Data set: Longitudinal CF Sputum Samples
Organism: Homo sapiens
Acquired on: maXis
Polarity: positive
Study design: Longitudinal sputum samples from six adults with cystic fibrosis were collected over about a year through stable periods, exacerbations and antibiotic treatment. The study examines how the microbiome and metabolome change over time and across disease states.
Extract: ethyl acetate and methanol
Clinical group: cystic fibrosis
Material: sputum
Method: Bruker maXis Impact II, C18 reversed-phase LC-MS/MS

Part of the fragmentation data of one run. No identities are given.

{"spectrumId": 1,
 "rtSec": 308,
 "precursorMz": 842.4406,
 "ms2": [[86.0915, 150], [120.0769, 592], [129.1003, 107], [165.1009, 383], [259.1096, 143], [276.1342, 999], [277.1388, 220], [370.1711, 85], [389.2171, 259], [614.2974, 93]]}

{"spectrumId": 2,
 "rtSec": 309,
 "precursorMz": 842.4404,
 "ms2": [[86.0910, 131], [120.0777, 999], [165.1002, 329], [166.0828, 120], [233.1610, 124], [259.1111, 201], [276.1334, 989], [277.1385, 226], [389.2181, 329], [613.2863, 115]]}

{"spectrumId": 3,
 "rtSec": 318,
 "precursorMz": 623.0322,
 "ms2": [[331.9474, 219], [351.9590, 183], [393.9653, 146], [413.9832, 159], [455.9906, 406], [475.9973, 285], [477.9875, 493], [540.0034, 999], [558.0135, 239], [623.0319, 862]]}

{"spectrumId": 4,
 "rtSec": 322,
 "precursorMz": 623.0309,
 "ms2": [[120.0756, 236], [331.9553, 259], [391.9630, 211], [413.9728, 300], [455.9844, 218], [477.9912, 570], [540.0078, 950], [541.0086, 244], [558.0153, 336], [623.0274, 999]]}

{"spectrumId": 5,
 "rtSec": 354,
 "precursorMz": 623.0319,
 "ms2": [[289.9390, 116], [349.1638, 145], [393.9765, 281], [413.9813, 303], [415.9825, 131], [477.9930, 380], [540.0074, 999], [541.0159, 118], [558.0217, 158], [623.0298, 653]]}

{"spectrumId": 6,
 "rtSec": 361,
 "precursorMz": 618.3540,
 "ms2": [[86.0905, 594], [120.0774, 623], [185.1627, 274], [234.1255, 281], [331.9550, 307], [390.1867, 340], [393.9729, 477], [475.9965, 490], [540.0106, 999], [558.0161, 336]]}

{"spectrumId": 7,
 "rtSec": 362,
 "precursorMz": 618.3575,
 "ms2": [[234.1230, 275], [235.1312, 246], [258.1107, 252], [405.1768, 220], [455.9929, 419], [475.9977, 387], [477.9930, 999], [519.2222, 316], [540.0049, 952], [558.0172, 293]]}

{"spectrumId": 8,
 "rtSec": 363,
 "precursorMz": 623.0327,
 "ms2": [[331.9548, 430], [393.9680, 303], [413.9796, 231], [415.9750, 216], [455.9866, 497], [475.9921, 286], [477.9921, 672], [540.0032, 999], [558.0216, 497], [623.0286, 901]]}

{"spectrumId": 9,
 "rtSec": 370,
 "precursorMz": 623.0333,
 "ms2": [[267.1179, 271], [331.9467, 301], [393.9733, 380], [395.9681, 242], [457.9878, 254], [475.9885, 395], [477.9938, 654], [540.0082, 999], [558.0224, 486], [623.0263, 849]]}

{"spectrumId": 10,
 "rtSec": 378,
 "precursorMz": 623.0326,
 "ms2": [[120.0800, 182], [289.9417, 152], [291.9415, 140], [325.1621, 140], [393.9740, 194], [411.9819, 145], [477.9989, 307], [540.0112, 999], [558.0096, 471], [623.0298, 977]]}

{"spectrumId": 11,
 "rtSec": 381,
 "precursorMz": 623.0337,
 "ms2": [[123.0373, 181], [367.1643, 188], [393.9714, 191], [415.9846, 191], [455.9911, 158], [477.9877, 261], [540.0032, 771], [541.0099, 226], [558.0137, 314], [623.0392, 999]]}

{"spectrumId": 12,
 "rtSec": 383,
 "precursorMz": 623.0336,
 "ms2": [[123.0401, 179], [311.9479, 175], [393.9689, 343], [415.9722, 183], [455.9915, 133], [475.9941, 158], [477.9916, 562], [540.0023, 999], [558.0130, 432], [623.0340, 752]]}

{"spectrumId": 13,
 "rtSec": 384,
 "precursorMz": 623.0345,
 "ms2": [[137.0554, 147], [331.9594, 165], [352.9463, 156], [393.9674, 196], [415.9742, 156], [475.9994, 301], [477.9917, 205], [540.0088, 808], [558.0204, 202], [623.0377, 999]]}

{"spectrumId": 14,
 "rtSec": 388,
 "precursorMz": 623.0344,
 "ms2": [[137.0545, 192], [193.0835, 208], [373.9631, 183], [393.9739, 316], [415.9720, 265], [476.0002, 210], [477.9883, 538], [540.0090, 999], [558.0118, 365], [623.0356, 748]]}

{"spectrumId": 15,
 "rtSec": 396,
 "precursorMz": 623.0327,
 "ms2": [[97.0633, 154], [181.0799, 183], [295.1510, 249], [393.9645, 206], [455.9863, 249], [475.9868, 267], [477.9879, 333], [540.0060, 999], [558.0147, 423], [623.0322, 754]]}

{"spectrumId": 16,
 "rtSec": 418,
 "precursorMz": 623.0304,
 "ms2": [[393.9800, 235], [413.9784, 229], [415.9709, 210], [455.9930, 243], [457.9867, 235], [475.9992, 569], [477.9932, 431], [540.0059, 999], [558.0227, 398], [623.0378, 955]]}

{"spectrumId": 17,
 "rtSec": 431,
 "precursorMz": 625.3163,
 "ms2": [[123.0375, 58], [137.0529, 54], [181.0820, 49], [195.0956, 80], [223.0945, 51], [478.0000, 53], [540.0039, 187], [558.0134, 59], [622.0289, 999], [623.0330, 180]]}

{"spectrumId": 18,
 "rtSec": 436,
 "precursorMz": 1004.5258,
 "ms2": [[101.0660, 708], [120.0761, 236], [136.0725, 772], [187.1424, 999], [215.1386, 269], [267.1151, 237], [283.1290, 385], [284.1245, 251], [343.2001, 423], [447.1900, 260]]}

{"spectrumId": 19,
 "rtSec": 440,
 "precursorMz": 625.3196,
 "ms2": [[137.0536, 55], [209.0745, 76], [267.1212, 78], [393.9668, 63], [475.9958, 107], [477.9944, 134], [540.0099, 171], [558.0200, 73], [622.0290, 999], [623.0274, 215]]}

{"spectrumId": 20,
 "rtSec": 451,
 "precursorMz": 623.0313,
 "ms2": [[193.0800, 161], [274.9228, 151], [323.1491, 151], [393.9729, 593], [475.9923, 294], [477.9897, 505], [540.0042, 999], [541.0120, 171], [558.0121, 287], [623.0313, 670]]}

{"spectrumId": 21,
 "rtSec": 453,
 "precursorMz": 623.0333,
 "ms2": [[123.0370, 327], [125.0566, 244], [209.0820, 222], [267.1193, 235], [295.1514, 206], [393.9633, 209], [477.9876, 539], [540.0037, 999], [558.0089, 314], [623.0308, 768]]}

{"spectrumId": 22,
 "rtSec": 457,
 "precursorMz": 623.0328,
 "ms2": [[123.0346, 279], [331.9562, 524], [367.1746, 238], [393.9691, 491], [413.9791, 241], [475.9976, 289], [477.9901, 604], [539.9992, 999], [558.0136, 623], [623.0389, 925]]}

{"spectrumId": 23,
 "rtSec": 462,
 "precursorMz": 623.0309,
 "ms2": [[193.0812, 301], [209.0775, 204], [415.9695, 222], [455.9893, 217], [475.9948, 230], [477.9931, 319], [540.0059, 608], [541.0182, 248], [558.0154, 255], [623.0319, 999]]}

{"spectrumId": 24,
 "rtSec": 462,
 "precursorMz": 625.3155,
 "ms2": [[123.0382, 96], [137.0567, 49], [235.0874, 52], [393.9760, 61], [413.9749, 51], [477.9867, 64], [540.0057, 161], [558.0125, 56], [622.0289, 999], [623.0268, 277]]}

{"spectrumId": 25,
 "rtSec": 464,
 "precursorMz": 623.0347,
 "ms2": [[193.0827, 237], [393.9713, 163], [413.9764, 253], [415.9733, 267], [455.9867, 218], [475.9910, 185], [477.9909, 293], [540.0052, 999], [558.0164, 339], [623.0345, 795]]}

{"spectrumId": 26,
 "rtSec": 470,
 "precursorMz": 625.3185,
 "ms2": [[123.0391, 65], [181.0808, 68], [223.0975, 61], [325.1562, 58], [457.9881, 62], [475.9932, 73], [477.9897, 66], [540.0080, 268], [622.0298, 999], [623.0288, 346]]}

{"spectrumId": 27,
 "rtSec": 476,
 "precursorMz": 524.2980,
 "ms2": [[104.1032, 385], [123.0386, 108], [124.9975, 96], [184.0722, 999], [185.0736, 81], [339.2929, 356], [341.3096, 71], [352.2829, 104], [504.3514, 71], [522.3637, 200]]}

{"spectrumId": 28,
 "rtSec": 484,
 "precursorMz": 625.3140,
 "ms2": [[123.0388, 102], [195.0972, 82], [209.0795, 80], [293.1399, 86], [413.9771, 85], [477.9890, 103], [540.0046, 280], [558.0171, 108], [622.0285, 999], [623.0334, 225]]}

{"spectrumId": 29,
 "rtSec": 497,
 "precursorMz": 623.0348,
 "ms2": [[123.0383, 287], [193.0809, 185], [209.0757, 326], [295.1529, 183], [393.9667, 230], [475.9880, 240], [477.9875, 289], [540.0070, 999], [558.0100, 297], [623.0279, 628]]}

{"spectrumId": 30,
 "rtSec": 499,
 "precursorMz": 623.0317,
 "ms2": [[123.0388, 232], [137.0551, 243], [237.1078, 209], [251.1246, 207], [393.9679, 342], [413.9722, 215], [477.9986, 306], [540.0090, 999], [558.0215, 481], [623.0319, 541]]}

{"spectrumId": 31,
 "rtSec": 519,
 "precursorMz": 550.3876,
 "ms2": [[86.0928, 109], [104.1004, 347], [123.0384, 93], [124.9982, 62], [184.0717, 999], [185.0774, 65], [223.0942, 57], [251.1247, 63], [267.1225, 67], [550.3909, 136]]}

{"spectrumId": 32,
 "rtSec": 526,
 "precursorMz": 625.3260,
 "ms2": [[123.0393, 78], [209.0753, 63], [253.1042, 65], [309.1338, 66], [393.9784, 75], [475.9933, 96], [477.9876, 83], [540.0113, 135], [622.0322, 999], [623.0311, 292]]}

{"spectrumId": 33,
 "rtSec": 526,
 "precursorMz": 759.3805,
 "ms2": [[123.0351, 141], [181.0836, 62], [183.0638, 62], [184.0722, 999], [185.0762, 161], [204.0873, 65], [211.0961, 83], [264.2654, 95], [381.1887, 67], [438.2178, 65]]}

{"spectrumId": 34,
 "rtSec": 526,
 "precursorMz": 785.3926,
 "ms2": [[111.1119, 46], [123.0380, 63], [181.0828, 108], [184.0720, 999], [185.0733, 72], [341.3052, 61], [603.5336, 89], [604.5397, 43], [605.5516, 457], [606.5553, 63]]}

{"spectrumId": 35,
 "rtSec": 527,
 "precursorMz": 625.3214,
 "ms2": [[95.0777, 61], [123.0396, 64], [179.0653, 67], [179.1005, 65], [209.0800, 90], [393.9700, 83], [455.9890, 63], [540.0011, 326], [622.0295, 999], [623.0319, 298]]}

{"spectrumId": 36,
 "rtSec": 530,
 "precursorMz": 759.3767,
 "ms2": [[113.0545, 55], [123.0379, 156], [137.0563, 115], [181.0816, 95], [184.0728, 999], [185.0823, 60], [237.1138, 52], [275.1256, 50], [339.1806, 53], [605.5517, 53]]}

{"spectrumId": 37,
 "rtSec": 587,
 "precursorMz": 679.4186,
 "ms2": [[123.0398, 168], [184.0748, 73], [193.0812, 74], [209.0714, 50], [223.0939, 55], [255.1214, 72], [293.1330, 51], [313.1572, 58], [329.1664, 50], [679.4176, 999]]}

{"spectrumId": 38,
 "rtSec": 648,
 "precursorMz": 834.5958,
 "ms2": [[123.0362, 50], [146.9794, 46], [184.0724, 999], [185.0764, 79], [236.2373, 299], [254.2479, 41], [264.2695, 299], [282.2771, 65], [492.4774, 136], [648.5062, 56]]}

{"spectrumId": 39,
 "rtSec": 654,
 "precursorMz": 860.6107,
 "ms2": [[184.0719, 376], [250.2530, 106], [262.2522, 999], [263.2560, 177], [280.2643, 205], [281.2677, 43], [500.4836, 73], [501.4868, 45], [518.4941, 334], [519.4990, 121]]}

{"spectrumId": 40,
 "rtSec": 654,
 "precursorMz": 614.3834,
 "ms2": [[123.0372, 164], [126.0533, 143], [138.0521, 662], [168.0634, 172], [186.0754, 79], [252.2690, 105], [255.1194, 115], [264.2692, 999], [265.2726, 240], [282.2779, 188]]}

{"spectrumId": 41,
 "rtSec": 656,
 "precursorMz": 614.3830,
 "ms2": [[123.0380, 98], [126.0526, 137], [138.0527, 699], [168.0641, 155], [204.0839, 111], [252.2689, 146], [264.2685, 999], [265.2714, 183], [282.2779, 145], [520.5131, 93]]}

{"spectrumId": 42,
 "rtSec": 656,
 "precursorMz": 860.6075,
 "ms2": [[137.0546, 86], [184.0725, 905], [185.0736, 80], [195.0995, 99], [250.2519, 100], [262.2523, 999], [263.2586, 143], [280.2648, 129], [518.4927, 295], [519.4973, 113]]}

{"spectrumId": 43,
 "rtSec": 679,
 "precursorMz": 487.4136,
 "ms2": [[95.0782, 55], [109.0598, 38], [123.0364, 69], [137.0546, 45], [195.0973, 47], [209.0744, 79], [265.1081, 43], [297.1308, 38], [485.3955, 107], [487.4142, 999]]}

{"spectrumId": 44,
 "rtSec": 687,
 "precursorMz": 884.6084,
 "ms2": [[123.0355, 21], [137.0553, 21], [181.0858, 27], [184.0714, 128], [195.0984, 28], [209.0873, 18], [283.0178, 29], [341.3085, 19], [627.5359, 30], [884.6074, 999]]}

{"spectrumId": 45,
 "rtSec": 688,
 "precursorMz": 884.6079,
 "ms2": [[123.0365, 23], [181.0842, 27], [184.0721, 100], [211.0939, 18], [223.0936, 15], [283.0193, 18], [351.1895, 16], [365.1125, 16], [627.5322, 25], [884.6068, 999]]}

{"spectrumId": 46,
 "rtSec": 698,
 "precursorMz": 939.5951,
 "ms2": [[123.0377, 54], [137.0536, 57], [181.0814, 47], [211.0932, 50], [225.0726, 48], [255.1203, 44], [415.1873, 47], [806.5359, 44], [937.5723, 62], [939.5934, 999]]}

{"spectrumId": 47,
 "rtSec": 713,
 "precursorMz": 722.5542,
 "ms2": [[123.0367, 51], [184.0720, 999], [185.0742, 94], [279.2684, 58], [337.2766, 52], [361.2755, 148], [722.5557, 764]]}

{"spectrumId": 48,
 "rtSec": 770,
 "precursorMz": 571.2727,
 "ms2": [[121.0597, 327], [123.0379, 999], [137.0559, 521], [181.0834, 444], [193.0827, 310], [195.0955, 321], [223.0938, 333], [253.1067, 367], [329.1554, 490], [569.4847, 494]]}

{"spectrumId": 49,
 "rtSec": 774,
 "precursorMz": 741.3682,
 "ms2": [[123.0393, 276], [184.0722, 999], [207.0970, 99], [209.0780, 118], [211.0928, 109], [255.1192, 199], [267.1213, 115], [369.1846, 115], [385.1865, 118], [605.5491, 125]]}

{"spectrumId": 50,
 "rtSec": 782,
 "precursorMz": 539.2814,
 "ms2": [[123.0382, 97], [137.0533, 70], [181.0814, 100], [195.0971, 70], [237.1073, 94], [252.2691, 91], [264.2681, 999], [265.2726, 113], [282.2822, 135], [295.1210, 88]]}

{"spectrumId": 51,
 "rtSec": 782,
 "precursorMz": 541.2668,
 "ms2": [[123.0376, 262], [137.0545, 137], [181.0811, 220], [195.0990, 125], [221.1162, 95], [252.2678, 98], [264.2685, 999], [265.2712, 193], [282.2800, 115], [295.1482, 127]]}

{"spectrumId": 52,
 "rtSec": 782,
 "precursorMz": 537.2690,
 "ms2": [[123.0384, 215], [137.0556, 119], [181.0812, 154], [193.0812, 128], [252.2706, 159], [264.2677, 999], [265.2715, 156], [279.1197, 125], [282.2802, 240], [295.1524, 95]]}

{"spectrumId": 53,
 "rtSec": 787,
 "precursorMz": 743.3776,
 "ms2": [[123.0388, 416], [137.0542, 238], [181.0809, 188], [184.0725, 999], [193.0802, 162], [197.0782, 154], [255.1181, 195], [267.1226, 158], [385.1820, 154], [605.5466, 212]]}

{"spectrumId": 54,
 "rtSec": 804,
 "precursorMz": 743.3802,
 "ms2": [[123.0388, 394], [137.0540, 239], [181.0811, 271], [184.0725, 999], [195.0985, 168], [237.1112, 134], [255.1199, 339], [267.1201, 135], [329.1550, 164], [605.5502, 290]]}

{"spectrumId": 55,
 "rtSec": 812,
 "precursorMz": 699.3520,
 "ms2": [[123.0370, 271], [181.0841, 305], [184.0714, 999], [209.0762, 175], [237.1091, 167], [251.1226, 212], [255.1165, 252], [267.1220, 234], [329.1588, 165], [697.6219, 162]]}

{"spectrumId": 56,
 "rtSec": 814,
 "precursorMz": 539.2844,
 "ms2": [[123.0403, 95], [137.0552, 88], [181.0831, 83], [221.1146, 60], [237.1123, 58], [281.2972, 129], [282.2310, 57], [282.2805, 999], [283.2812, 209], [299.3081, 182]]}

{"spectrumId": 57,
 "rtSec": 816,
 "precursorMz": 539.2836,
 "ms2": [[123.0385, 163], [181.0824, 90], [209.0766, 97], [223.0949, 84], [237.1095, 76], [281.2963, 155], [282.2799, 999], [283.2820, 186], [293.1362, 94], [299.3073, 160]]}
